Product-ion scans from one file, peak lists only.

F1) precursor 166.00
Mass & INTENSITY \\
42.000 & 56 \\
67.000 & 28 \\
97.000 & 100 \\
116.000 & 100 \\
